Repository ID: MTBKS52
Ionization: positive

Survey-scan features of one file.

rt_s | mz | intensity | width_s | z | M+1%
972 | 268.227 | 6.9e1 | 4 | - | -
972 | 301.290 | 6.9e1 | 3 | - | -
972 | 576.545 | 5.7e1 | 6 | - | -
972 | 634.625 | 5.3e1 | 25 | - | -
972 | 250.180 | 5.1e1 | 4 | - | -
972 | 618.600 | 5.1e1 | 5 | - | -
972 | 522.495 | 3.8e1 | 5 | - | -
972 | 358.301 | 3.7e1 | 3 | - | -
972 | 212.201 | 3.1e1 | 3 | - | -
972 | 676.665 | 3.1e1 | 9 | - | -
972 | 512.410 | 1.9e1 | 4 | - | -
972 | 560.509 | 4.0e1 | 9 | 1 | 53
972 | 406.329 | 3.9e1 | 5 | - | -
972 | 591.560 | 2.9e1 | 4 | - | -
972 | 556.576 | 2.6e1 | 5 | - | -
972 | 586.529 | 2.5e1 | 5 | - | -
972 | 102.129 | 1.8e1 | 5 | - | -
973 | 582.590 | 6.5e1 | 34 | - | -
973 | 662.661 | 3.2e1 | 5 | - | -
973 | 629.578 | 1.9e1 | 4 | - | -
973 | 593.576 | 3.8e1 | 2 | - | -
973 | 453.784 | 3.5e1 | 4 | - | -
973 | 186.985 | 2.9e1 | 10 | - | -
973 | 284.909 | 2.3e1 | 5 | - | -
973 | 523.502 | 2.2e1 | 2 | - | -
973 | 525.518 | 2.1e1 | 4 | - | -
973 | 217.106 | 1.7e1 | 5 | - | -
973 | 571.488 | 1.7e1 | 5 | - | -
973 | 497.485 | 1.5e1 | 3 | - | -
974 | 182.970 | 6.5e1 | 8 | - | -
974 | 590.556 | 5.4e1 | 3 | - | -
974 | 540.544 | 4.8e1 | 13 | - | -
974 | 553.546 | 3.2e1 | 4 | - | -
974 | 512.518 | 3.0e1 | 7 | - | -
974 | 647.635 | 2.7e1 | 5 | - | -
974 | 555.570 | 2.6e1 | 8 | - | -
974 | 145.960 | 2.5e1 | 4 | - | -
974 | 626.647 | 2.5e1 | 5 | - | -
974 | 622.625 | 5.2e1 | 14 | - | -
974 | 638.655 | 3.9e1 | 5 | - | -
974 | 241.882 | 2.2e1 | 4 | - | -
974 | 651.651 | 1.9e1 | 5 | - | -
974 | 105.956 | 1.7e1 | 8 | - | -
975 | 551.531 | 2.9e1 | 9 | - | -
975 | 558.490 | 2.4e1 | 4 | - | -
975 | 568.564 | 6.4e1 | 4 | - | -
975 | 548.514 | 4.2e1 | 5 | - | -
975 | 607.589 | 3.7e1 | 7 | - | -
975 | 644.612 | 3.1e1 | 7 | - | -
975 | 539.533 | 2.9e1 | 4 | - | -
975 | 470.461 | 1.9e1 | 4 | - | -
976 | 524.517 | 4.8e1 | 5 | - | -
976 | 636.630 | 4.7e1 | 3 | - | -
976 | 520.482 | 3.3e1 | 13 | - | -
976 | 657.219 | 3.0e1 | 3 | - | -
976 | 549.514 | 2.6e1 | 5 | - | -
976 | 136.020 | 2.4e1 | 13 | - | -
976 | 675.647 | 1.8e1 | 5 | - | -
976 | 371.100 | 6.9e1 | 3 | - | -
976 | 582.578 | 5.5e1 | 5 | - | -
976 | 595.595 | 4.2e1 | 9 | - | -
976 | 664.674 | 3.1e1 | 4 | - | -
976 | 674.662 | 2.9e1 | 4 | - | -
976 | 223.062 | 2.8e1 | 3 | - | -
976 | 523.494 | 2.6e1 | 11 | - | -
976 | 498.491 | 2.4e1 | 3 | - | -
976 | 617.586 | 2.4e1 | 5 | - | -
976 | 506.472 | 2.1e1 | 8 | - | -
977 | 656.224 | 7.0e1 | 3 | - | -
977 | 606.593 | 6.9e1 | 6 | - | -
977 | 649.120 | 6.0e1 | 3 | 1 | 54
977 | 644.220 | 5.3e1 | 3 | - | -
977 | 630.584 | 4.1e1 | 5 | - | -
977 | 140.996 | 3.6e1 | 13 | - | -
977 | 508.479 | 2.9e1 | 6 | - | -
977 | 563.528 | 2.1e1 | 5 | - | -
977 | 611.165 | 1.8e1 | 3 | - | -
977 | 716.697 | 1.6e1 | 10 | - | -
977 | 620.611 | 5.9e1 | 14 | - | -
977 | 602.561 | 4.4e1 | 9 | - | -
977 | 494.473 | 2.2e1 | 8 | 3 | 118
977 | 525.527 | 2.0e1 | 8 | - | -
977 | 657.610 | 1.9e1 | 4 | - | -
978 | 592.577 | 7.4e1 | 17 | 1 | 50
978 | 588.549 | 4.1e1 | 5 | - | -
978 | 560.505 | 3.3e1 | 5 | - | -
978 | 496.472 | 3.3e1 | 4 | - | -
978 | 633.613 | 2.4e1 | 5 | - | -
978 | 594.592 | 7.3e1 | 47 | - | -
978 | 550.527 | 5.7e1 | 8 | - | -
978 | 146.982 | 5.2e1 | 16 | - | -
978 | 538.534 | 5.0e1 | 7 | - | -
978 | 686.652 | 2.3e1 | 4 | - | -
978 | 659.615 | 2.2e1 | 4 | - | -
979 | 554.568 | 5.1e1 | 5 | - | -
979 | 637.637 | 2.8e1 | 4 | - | -
979 | 102.126 | 1.9e1 | 6 | - | -
979 | 606.599 | 5.9e1 | 4 | - | -
979 | 565.549 | 3.3e1 | 8 | - | -
979 | 658.615 | 3.1e1 | 7 | - | -
979 | 145.956 | 2.4e1 | 5 | - | -
979 | 273.167 | 2.3e1 | 7 | - | -
980 | 139.986 | 6.1e1 | 6 | - | -
980 | 562.524 | 5.3e1 | 6 | - | -
980 | 406.327 | 3.9e1 | 3 | - | -
980 | 581.580 | 3.6e1 | 5 | - | -
980 | 569.580 | 3.1e1 | 3 | - | -
980 | 491.419 | 1.8e1 | 7 | - | -
980 | 380.334 | 1.5e1 | 4 | - | -
980 | 618.594 | 5.8e1 | 8 | - | -
980 | 526.529 | 3.3e1 | 4 | - | -
980 | 560.516 | 3.0e1 | 6 | 1 | 48
980 | 385.296 | 3.0e1 | 4 | - | -
980 | 509.488 | 1.8e1 | 6 | - | -
981 | 634.616 | 5.2e1 | 3 | - | -
981 | 652.649 | 3.4e1 | 4 | - | -
981 | 579.555 | 3.2e1 | 5 | - | -
981 | 546.503 | 2.5e1 | 4 | - | -
981 | 470.463 | 2.0e1 | 3 | - | -
981 | 682.629 | 1.8e1 | 6 | - | -
981 | 100.013 | 1.7e1 | 4 | - | -
981 | 142.990 | 1.7e1 | 5 | - | -
981 | 552.542 | 6.8e1 | 22 | - | -
981 | 564.547 | 6.0e1 | 6 | 1 | 55
981 | 536.510 | 3.9e1 | 7 | - | -
981 | 522.500 | 3.8e1 | 18 | - | -
981 | 313.236 | 3.1e1 | 13 | - | -
981 | 672.636 | 2.5e1 | 5 | - | -
981 | 494.803 | 2.4e1 | 6 | - | -
981 | 555.553 | 2.3e1 | 6 | - | -
981 | 661.633 | 2.0e1 | 4 | - | -
981 | 535.497 | 2.0e1 | 8 | - | -
981 | 611.628 | 1.6e1 | 6 | - | -
982 | 580.578 | 7.4e1 | 22 | - | -
982 | 576.540 | 5.5e1 | 9 | - | -
982 | 644.601 | 3.7e1 | 10 | - | -
982 | 603.564 | 2.9e1 | 14 | - | -
982 | 688.675 | 2.6e1 | 4 | - | -
982 | 487.357 | 2.3e1 | 2 | - | -
982 | 690.687 | 2.3e1 | 14 | - | -
982 | 284.913 | 1.7e1 | 5 | - | -
982 | 698.666 | 1.5e1 | 5 | - | -
982 | 449.369 | 1.5e1 | 4 | - | -
982 | 592.577 | 7.1e1 | 29 | - | -
982 | 608.609 | 7.0e1 | 54 | - | -
982 | 605.581 | 3.9e1 | 10 | - | -
982 | 357.260 | 3.3e1 | 6 | - | -
982 | 583.594 | 3.2e1 | 6 | - | -
982 | 512.517 | 3.1e1 | 2 | - | -
982 | 621.613 | 3.0e1 | 5 | - | -
982 | 413.259 | 2.4e1 | 6 | - | -
982 | 466.426 | 1.9e1 | 4 | - | -
983 | 648.642 | 4.4e1 | 5 | - | -
983 | 536.518 | 4.4e1 | 22 | - | -
983 | 103.957 | 3.2e1 | 16 | - | -
983 | 498.501 | 2.6e1 | 9 | - | -
983 | 186.985 | 1.8e1 | 5 | - | -
983 | 489.351 | 1.7e1 | 3 | - | -
983 | 524.516 | 5.1e1 | 7 | - | -
983 | 548.518 | 3.6e1 | 3 | - | -
983 | 624.626 | 3.5e1 | 3 | - | -
983 | 577.548 | 3.3e1 | 7 | - | -
983 | 541.550 | 1.9e1 | 6 | - | -
983 | 443.326 | 1.6e1 | 4 | - | -
984 | 590.559 | 5.8e1 | 17 | - | -
984 | 338.342 | 5.7e1 | 15 | - | -
984 | 648.631 | 4.2e1 | 9 | - | -
984 | 510.499 | 3.8e1 | 9 | - | -
984 | 642.588 | 3.0e1 | 4 | - | -
984 | 520.475 | 2.8e1 | 3 | - | -
984 | 569.571 | 2.6e1 | 6 | - | -
984 | 666.687 | 1.7e1 | 6 | - | -
984 | 700.663 | 1.6e1 | 4 | - | -
984 | 182.968 | 4.5e1 | 9 | - | -
984 | 453.786 | 2.6e1 | 3 | - | -
984 | 678.665 | 2.5e1 | 5 | - | -
984 | 217.103 | 2.5e1 | 5 | - | -
984 | 241.887 | 2.3e1 | 4 | - | -
985 | 632.599 | 4.7e1 | 4 | - | -
985 | 607.585 | 3.6e1 | 5 | - | -
985 | 837.594 | 3.0e1 | 4 | - | -
985 | 575.533 | 2.2e1 | 14 | - | -
985 | 578.561 | 7.3e1 | 16 | - | -
985 | 143.963 | 4.1e1 | 8 | - | -
985 | 139.990 | 4.0e1 | 7 | - | -
985 | 406.331 | 3.6e1 | 6 | - | -
986 | 336.322 | 4.4e1 | 3 | - | -
986 | 581.588 | 4.0e1 | 4 | - | -
986 | 508.486 | 3.0e1 | 4 | - | -
986 | 619.591 | 2.9e1 | 4 | - | -
986 | 547.495 | 1.9e1 | 6 | - | -
986 | 634.626 | 4.8e1 | 9 | - | -
986 | 551.532 | 2.4e1 | 9 | - | -
986 | 688.661 | 2.3e1 | 8 | - | -
986 | 528.536 | 1.7e1 | 5 | - | -
986 | 788.600 | 1.7e1 | 5 | - | -
987 | 606.592 | 6.4e1 | 17 | - | -
987 | 579.567 | 3.8e1 | 5 | - | -
987 | 638.638 | 3.0e1 | 4 | - | -
987 | 399.307 | 3.0e1 | 5 | - | -
987 | 645.607 | 2.4e1 | 5 | - | -
987 | 506.464 | 2.1e1 | 13 | - | -
987 | 558.525 | 1.5e1 | 4 | - | -
987 | 646.625 | 4.4e1 | 5 | - | -
987 | 610.622 | 4.3e1 | 10 | - | -
987 | 554.550 | 4.3e1 | 3 | - | -
987 | 624.635 | 3.5e1 | 10 | - | -
987 | 649.652 | 2.0e1 | 4 | - | -
988 | 620.603 | 5.1e1 | 5 | - | -
988 | 567.566 | 3.4e1 | 7 | - | -
988 | 103.955 | 2.8e1 | 7 | - | -
988 | 632.607 | 5.3e1 | 14 | - | -
988 | 751.507 | 1.9e1 | 7 | - | -
989 | 602.569 | 3.5e1 | 4 | - | -
989 | 749.541 | 3.2e1 | 4 | - | -
989 | 113.965 | 1.9e1 | 5 | - | -
989 | 625.630 | 1.9e1 | 4 | - | -
989 | 574.523 | 3.7e1 | 4 | - | -
989 | 357.264 | 3.3e1 | 9 | - | -
989 | 638.651 | 3.0e1 | 13 | - | -
989 | 443.336 | 2.8e1 | 12 | - | -
989 | 217.109 | 2.6e1 | 7 | - | -
989 | 556.573 | 1.8e1 | 6 | - | -
990 | 182.192 | 4.2e1 | 31 | - | -
990 | 453.786 | 2.5e1 | 4 | - | -
990 | 380.335 | 1.9e1 | 5 | - | -
990 | 564.552 | 5.7e1 | 4 | - | -
990 | 618.590 | 5.4e1 | 3 | - | -
990 | 143.960 | 3.6e1 | 7 | - | -
990 | 510.498 | 3.2e1 | 4 | - | -
990 | 647.633 | 2.3e1 | 9 | - | -
990 | 615.535 | 1.9e1 | 5 | - | -
991 | 568.580 | 5.5e1 | 16 | 1 | 37
991 | 620.611 | 5.3e1 | 10 | - | -
991 | 524.520 | 3.9e1 | 4 | - | -
991 | 526.524 | 3.1e1 | 4 | - | -
991 | 621.605 | 2.9e1 | 8 | - | -
991 | 480.439 | 2.1e1 | 6 | - | -
991 | 484.491 | 1.8e1 | 7 | - | -
991 | 662.655 | 4.0e1 | 14 | - | -
991 | 609.605 | 3.2e1 | 3 | - | -
991 | 589.543 | 2.7e1 | 8 | - | -
991 | 508.488 | 2.4e1 | 7 | - | -
991 | 645.619 | 2.1e1 | 5 | - | -
991 | 670.622 | 2.0e1 | 8 | - | -
991 | 273.169 | 1.9e1 | 6 | - | -
991 | 657.517 | 1.8e1 | 5 | - | -
992 | 325.331 | 6.6e1 | 4 | - | -
992 | 538.535 | 4.8e1 | 8 | - | -
992 | 554.554 | 4.4e1 | 5 | - | -
992 | 674.664 | 2.7e1 | 9 | - | -
992 | 250.182 | 1.7e1 | 9 | - | -
992 | 136.022 | 2.1e1 | 9 | - | -
993 | 550.526 | 4.2e1 | 4 | - | -
993 | 676.657 | 2.0e1 | 6 | - | -
993 | 102.091 | 1.9e1 | 6 | - | -
993 | 584.615 | 1.7e1 | 8 | - | -
993 | 927.240 | 1.6e1 | 9 | - | -
993 | 677.665 | 1.5e1 | 5 | - | -
993 | 648.639 | 4.4e1 | 7 | - | -
993 | 574.531 | 3.5e1 | 7 | - | -
993 | 579.560 | 3.4e1 | 11 | - | -
993 | 445.319 | 2.7e1 | 4 | - | -
993 | 619.598 | 2.6e1 | 10 | - | -
993 | 655.212 | 2.0e1 | 5 | - | -
994 | 650.649 | 3.5e1 | 11 | - | -
994 | 619.586 | 2.9e1 | 5 | - | -
994 | 633.113 | 2.8e1 | 3 | - | -
994 | 186.979 | 1.7e1 | 5 | - | -
994 | 526.430 | 1.6e1 | 4 | - | -
994 | 484.377 | 1.5e1 | 6 | - | -
994 | 636.635 | 3.9e1 | 4 | - | -
995 | 385.294 | 2.9e1 | 5 | - | -
995 | 605.586 | 2.6e1 | 3 | - | -
995 | 658.635 | 2.4e1 | 4 | - | -
995 | 702.674 | 2.1e1 | 6 | - | -
995 | 661.645 | 1.6e1 | 3 | - | -
995 | 617.139 | 3.8e1 | 4 | - | -
995 | 666.688 | 3.0e1 | 2 | - | -
996 | 644.605 | 3.5e1 | 7 | - | -
996 | 632.104 | 3.2e1 | 5 | - | -
996 | 526.533 | 3.0e1 | 3 | - | -
996 | 512.522 | 2.5e1 | 3 | - | -
996 | 391.289 | 2.4e1 | 4 | - | -
996 | 549.504 | 1.9e1 | 8 | - | -
997 | 618.595 | 5.3e1 | 5 | - | -
997 | 576.550 | 5.0e1 | 5 | 1 | 47
997 | 406.323 | 3.4e1 | 4 | - | -
997 | 581.580 | 3.0e1 | 10 | - | -
997 | 484.497 | 1.8e1 | 4 | - | -
997 | 564.542 | 5.8e1 | 5 | - | -
997 | 338.340 | 5.0e1 | 3 | - | -
997 | 610.615 | 4.4e1 | 5 | - | -
997 | 560.507 | 3.2e1 | 3 | - | -
997 | 522.507 | 3.1e1 | 4 | - | -
997 | 510.489 | 3.0e1 | 9 | - | -
997 | 473.352 | 2.1e1 | 4 | - | -
997 | 593.152 | 2.0e1 | 6 | - | -
997 | 751.504 | 1.7e1 | 4 | - | -
998 | 582.587 | 4.6e1 | 8 | - | -
998 | 103.958 | 3.1e1 | 19 | - | -
998 | 443.329 | 2.4e1 | 5 | - | -
998 | 538.528 | 4.6e1 | 17 | - | -
998 | 506.473 | 2.3e1 | 5 | - | -
998 | 537.506 | 2.2e1 | 14 | - | -
998 | 643.590 | 1.6e1 | 4 | - | -
998 | 702.520 | 1.5e1 | 2 | - | -
999 | 564.553 | 5.5e1 | 2 | - | -
999 | 548.510 | 4.1e1 | 15 | - | -
999 | 562.533 | 3.9e1 | 14 | - | -
999 | 485.378 | 3.7e1 | 4 | - | -
999 | 487.366 | 2.9e1 | 8 | - | -
999 | 102.127 | 2.7e1 | 13 | - | -
999 | 480.437 | 1.9e1 | 3 | - | -
999 | 652.665 | 2.4e1 | 5 | - | -
999 | 637.651 | 1.6e1 | 9 | - | -
1000 | 338.348 | 4.4e1 | 5 | - | -
1000 | 313.232 | 2.9e1 | 8 | - | -
1000 | 664.660 | 2.9e1 | 4 | - | -
1000 | 567.559 | 2.7e1 | 6 | - | -
1000 | 539.537 | 2.5e1 | 3 | - | -
1000 | 139.989 | 2.4e1 | 7 | - | -
1000 | 674.657 | 2.3e1 | 6 | - | -
1000 | 341.263 | 1.7e1 | 4 | - | -
1000 | 490.419 | 1.7e1 | 3 | - | -
1000 | 545.479 | 1.5e1 | 5 | - | -
1000 | 622.625 | 5.0e1 | 11 | - | -
1000 | 610.628 | 4.3e1 | 5 | - | -
1000 | 534.493 | 3.0e1 | 8 | - | -
1000 | 508.487 | 2.5e1 | 6 | - | -
1000 | 327.251 | 1.8e1 | 3 | - | -
1001 | 429.239 | 7.9e1 | 4 | - | -
1001 | 167.033 | 6.6e1 | 3 | - | -
1001 | 355.284 | 2.4e1 | 7 | - | -
1001 | 459.340 | 2.1e1 | 6 | - | -
1001 | 580.574 | 6.0e1 | 4 | - | -
1001 | 783.573 | 5.0e1 | 4 | 1 | 66
1001 | 583.593 | 2.9e1 | 5 | - | -
1001 | 677.669 | 1.7e1 | 5 | - | -
1001 | 640.224 | 1.6e1 | 3 | - | -
1002 | 620.611 | 5.5e1 | 5 | - | -
1002 | 634.620 | 5.0e1 | 5 | - | -
1002 | 597.626 | 1.5e1 | 4 | - | -
1003 | 394.307 | 6.8e1 | 4 | - | -
1003 | 371.303 | 6.7e1 | 4 | - | -
1003 | 596.608 | 4.5e1 | 6 | 1 | 52
1003 | 664.678 | 2.9e1 | 4 | - | -
1003 | 658.629 | 2.7e1 | 4 | - | -
1003 | 663.470 | 2.0e1 | 6 | - | -
1003 | 566.572 | 6.0e1 | 10 | - | -
1003 | 803.547 | 4.9e1 | 4 | - | -
1003 | 182.190 | 4.7e1 | 12 | - | -
1003 | 638.650 | 3.3e1 | 7 | - | -
1003 | 591.561 | 3.1e1 | 10 | - | -
1003 | 533.370 | 1.8e1 | 5 | - | -
1003 | 129.988 | 1.5e1 | 6 | - | -
1004 | 609.618 | 2.8e1 | 4 | - | -
1004 | 406.320 | 2.7e1 | 5 | - | -
1004 | 660.642 | 2.6e1 | 8 | - | -
1004 | 102.130 | 2.1e1 | 5 | - | -
1004 | 672.639 | 2.0e1 | 5 | - | -
1005 | 593.572 | 2.7e1 | 6 | - | -
1005 | 558.490 | 1.7e1 | 4 | - | -
1005 | 580.584 | 5.1e1 | 3 | - | -
1005 | 554.567 | 3.9e1 | 8 | - | -
1005 | 617.584 | 2.0e1 | 7 | - | -
1006 | 606.590 | 6.4e1 | 15 | 1 | 59
1006 | 550.527 | 4.5e1 | 10 | - | -
1006 | 628.568 | 2.7e1 | 9 | - | -
1006 | 688.662 | 2.4e1 | 12 | - | -
1006 | 407.341 | 2.2e1 | 5 | - | -
1006 | 602.572 | 2.9e1 | 6 | - | -
1006 | 508.475 | 2.6e1 | 7 | - | -
1006 | 473.345 | 2.5e1 | 7 | - | -
1006 | 480.441 | 1.9e1 | 4 | - | -
1007 | 646.620 | 3.8e1 | 11 | - | -
1007 | 560.506 | 3.2e1 | 7 | - | -
1007 | 261.136 | 2.0e1 | 4 | - | -
1007 | 489.330 | 1.7e1 | 3 | - | -
1007 | 586.524 | 1.7e1 | 4 | - | -
1007 | 499.393 | 1.7e1 | 5 | - | -
1007 | 636.642 | 3.9e1 | 10 | - | -
1007 | 546.504 | 2.7e1 | 7 | - | -
1007 | 482.453 | 2.5e1 | 7 | - | -
1007 | 429.230 | 2.1e1 | 6 | - | -
1007 | 852.239 | 1.7e1 | 4 | - | -
1008 | 548.526 | 3.1e1 | 6 | - | -
1008 | 565.541 | 2.6e1 | 5 | - | -
1008 | 534.505 | 2.5e1 | 3 | - | -
1008 | 551.526 | 2.5e1 | 8 | - | -
1008 | 567.564 | 2.2e1 | 7 | - | -
1008 | 597.608 | 1.7e1 | 3 | - | -
1008 | 601.544 | 1.6e1 | 7 | - | -
1008 | 855.209 | 3.9e1 | 7 | - | -
1008 | 633.609 | 3.1e1 | 9 | - | -
1008 | 672.631 | 3.1e1 | 5 | - | -
1008 | 577.537 | 3.0e1 | 7 | - | -
1008 | 857.206 | 2.9e1 | 4 | - | -
1008 | 553.548 | 2.9e1 | 12 | - | -
1008 | 656.603 | 2.9e1 | 5 | - | -
